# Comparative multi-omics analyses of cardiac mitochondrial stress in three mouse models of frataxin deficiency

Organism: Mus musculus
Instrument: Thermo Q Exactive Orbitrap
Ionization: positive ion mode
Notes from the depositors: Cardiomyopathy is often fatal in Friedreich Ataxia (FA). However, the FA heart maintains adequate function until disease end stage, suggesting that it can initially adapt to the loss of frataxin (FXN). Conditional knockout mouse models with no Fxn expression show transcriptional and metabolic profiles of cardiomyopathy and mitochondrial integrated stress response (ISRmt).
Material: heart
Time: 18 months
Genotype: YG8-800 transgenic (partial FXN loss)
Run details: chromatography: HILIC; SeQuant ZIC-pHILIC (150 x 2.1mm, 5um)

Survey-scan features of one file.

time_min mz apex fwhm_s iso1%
0.14 130.159 8.7e5 21 -
0.16 171.149 1.5e6 15 -
0.16 125.071 5.0e5 21 -
0.23 114.091 1.5e6 51 -
0.50 171.149 1.5e6 36 -
0.50 163.133 1.2e6 54 -
0.52 81.045 1.9e6 32 -
0.52 130.159 8.3e5 37 -
0.99 171.149 1.3e6 8 -
1.01 114.091 1.3e6 8 -
1.48 163.133 8.6e5 9 -
1.50 83.060 2.5e6 5 -
1.59 74.096 8.7e5 15 5
1.59 118.086 8.1e5 27 -
1.66 95.060 7.5e5 46 -
1.73 171.149 1.4e6 23 -
1.80 114.091 1.1e6 29 -
1.84 393.285 4.7e6 11 22
1.84 376.258 1.7e6 11 21
1.99 316.211 1.3e6 11 21
2.01 613.350 5.2e5 12 45
2.03 309.226 5.5e5 11 12
2.05 81.045 2.2e6 43 -
2.05 238.119 6.6e5 17 -
2.07 83.060 6.9e6 23 -
2.07 238.109 3.1e6 12 13
2.07 217.106 7.1e5 8 -
2.07 82.052 4.9e5 176 -
2.09 241.093 8.0e5 12 -
2.09 152.026 6.4e5 15 -
2.11 238.099 5.4e8 13 14
2.11 125.015 6.9e6 15 9
2.11 220.088 3.5e6 16 17
2.11 251.184 2.9e6 10 12
2.11 114.091 1.3e6 13 -
2.13 179.062 4.1e6 17 13
2.13 254.093 2.5e6 21 20
2.13 163.133 1.2e6 50 13
2.13 416.227 1.0e6 15 -
2.13 163.030 7.6e5 17 10
2.15 239.097 2.3e6 12 -
2.15 238.115 1.4e6 12 -
2.15 238.122 6.3e5 8 -
2.17 166.041 6.3e6 20 10
2.19 207.057 1.1e7 18 13
2.19 189.046 5.7e5 18 -
2.19 165.010 5.0e5 18 -
2.22 476.305 2.4e6 11 25
2.22 171.149 1.4e6 34 -
2.22 520.332 9.1e5 12 30
2.22 516.300 5.9e5 11 30
2.24 224.083 3.6e7 10 13
2.24 432.279 4.8e6 10 22
2.26 118.086 5.9e5 22 -
2.28 193.143 1.3e6 9 10
2.30 388.253 8.4e6 10 19
2.30 371.227 4.7e5 9 14
2.34 344.227 9.6e6 10 16
2.36 327.200 1.4e6 10 18
2.36 114.091 1.2e6 16 -
2.38 163.133 8.4e5 64 -
2.42 300.201 6.4e6 8 13
2.42 283.174 2.8e6 8 12
2.42 305.156 8.7e5 9 13
2.47 118.086 6.3e5 10 -
2.51 83.060 5.3e6 12 -
2.51 239.148 4.1e6 9 10
2.51 256.175 3.0e6 9 11
2.51 81.045 2.0e6 34 -
2.51 261.130 1.1e6 8 11
2.53 192.159 1.7e6 12 9
2.53 114.091 1.2e6 6 -
2.57 240.078 1.5e6 13 12
2.57 100.075 6.5e5 10 6
2.57 118.086 5.9e5 6 -
2.60 221.110 6.4e7 21 13
2.60 174.149 6.0e5 12 9
2.64 114.091 1.8e6 6 8
2.64 230.084 5.7e5 8 11
2.66 195.122 8.1e6 8 8
2.66 217.104 1.9e6 8 9
2.66 212.149 1.4e6 8 9
2.66 124.075 7.1e5 6 8
2.72 138.091 1.6e6 8 9
2.75 198.052 8.8e6 8 6
2.75 181.026 7.2e6 8 5
2.75 222.052 7.0e6 8 8
2.75 239.079 2.7e6 8 5
2.75 244.034 1.6e6 8 8
2.75 171.149 1.3e6 37 -
2.75 203.008 1.2e6 8 4
2.77 83.060 5.1e6 35 -
2.79 357.103 1.5e6 13 16
2.81 130.086 6.3e5 12 6
2.85 360.201 2.0e6 8 18
2.85 95.060 7.1e5 41 -
2.87 151.096 7.4e6 5 6
2.87 254.094 4.4e6 7 14
2.87 168.123 2.7e6 5 7
2.87 173.078 2.7e6 5 6
2.90 288.216 8.6e5 7 15
2.90 244.190 8.3e5 5 13
2.90 226.180 5.8e5 5 13
2.92 247.166 3.5e6 8 12
2.92 124.087 2.4e6 8 7
2.92 323.224 1.1e6 7 9
2.96 125.071 4.7e5 32 7
3.01 298.096 6.2e5 34 12
3.16 260.185 5.3e5 29 -
3.18 81.045 1.8e6 7 -
3.23 130.159 7.8e5 105 -
3.31 130.159 8.1e5 62 -
3.38 123.055 3.4e7 18 7
3.42 83.060 3.7e6 97 -
3.42 95.060 6.8e5 120 -
3.44 202.180 8.2e6 34 12
3.49 302.195 1.6e6 60 17
3.49 163.133 7.8e5 24 -
3.67 96.044 1.1e6 16 6
3.69 171.149 1.3e6 18 -
3.69 126.127 5.2e5 18 10
3.91 81.045 1.8e6 27 -
3.91 163.133 7.3e5 28 -
4.00 250.093 6.6e5 22 11
4.07 81.045 1.8e6 18 -
4.25 171.149 1.2e6 28 -
4.32 208.169 5.5e5 26 14
4.36 171.149 1.2e6 9 -
4.39 163.133 7.4e5 9 -
4.43 81.045 1.8e6 14 -
4.59 81.045 1.8e6 11 -
4.59 247.166 1.0e6 192 12
4.59 124.087 8.2e5 160 7
4.59 246.169 8.0e5 28 12
4.61 130.159 3.7e6 20 0
4.70 212.058 5.7e5 15 7
4.84 244.154 4.7e5 20 13
4.90 150.112 1.5e6 7 7
4.90 257.099 1.3e6 16 11
4.90 114.091 1.0e6 59 -
4.90 217.107 8.3e5 18 -
4.90 235.117 8.0e5 18 11
4.90 252.144 7.7e5 18 12
4.93 208.100 7.4e5 11 9
5.15 81.045 1.7e6 23 -
5.15 171.149 1.2e6 40 -
5.17 232.154 1.6e7 16 12
5.24 83.060 4.2e6 50 -
5.24 160.133 6.3e5 13 9
5.28 268.103 2.5e7 14 11
5.30 114.091 1.0e6 26 -
5.32 118.086 1.4e6 93 -
5.32 171.149 1.1e6 8 -
5.41 180.138 2.0e6 25 11
5.45 136.062 1.0e7 15 6
5.45 236.164 1.4e6 25 14
5.56 276.180 5.2e5 19 13
5.70 171.149 1.2e6 20 -
5.70 130.159 8.3e5 47 -
5.72 114.066 3.2e7 11 0
5.72 227.125 3.4e6 9 8
5.72 136.048 2.2e6 13 5
5.72 115.069 1.5e6 12 2
5.72 172.119 8.3e5 15 6
5.72 249.106 5.8e5 9 8
5.76 171.149 1.2e6 9 -
5.81 95.060 6.1e5 38 -
5.85 210.133 4.9e6 16 8
5.85 114.091 1.0e6 8 -
5.87 147.121 4.8e5 15 3
5.89 83.060 3.0e6 9 -
5.92 146.117 6.2e6 15 0
5.92 171.149 1.2e6 5 -
5.92 165.051 4.7e5 14 -
5.94 81.045 1.7e6 10 -
5.98 218.138 2.3e7 13 11
6.09 241.154 3.2e6 14 14
6.09 130.159 7.2e5 10 -
6.11 114.091 1.0e6 9 -
6.11 95.060 5.5e5 13 -
6.13 83.060 4.9e6 22 -
6.17 118.086 7.8e5 8 -
6.19 229.154 1.2e8 14 12
6.19 251.136 1.7e6 13 11
6.19 457.301 1.1e6 10 26
6.19 230.152 9.0e5 14 -
6.28 83.060 4.6e6 14 -
6.30 81.045 1.5e6 9 -
6.37 95.060 5.6e5 17 -
6.39 137.046 6.3e6 12 5
6.39 159.027 3.5e6 13 5
6.39 200.054 7.5e5 12 7
6.41 175.001 6.0e5 12 6
6.43 130.159 8.3e5 64 -
6.56 144.102 1.4e6 5 -
6.56 118.122 1.4e6 15 6
6.56 182.081 8.1e5 12 9
6.59 128.953 5.1e5 17 -
6.63 144.102 2.2e6 8 8
6.67 118.086 1.4e6 43 -
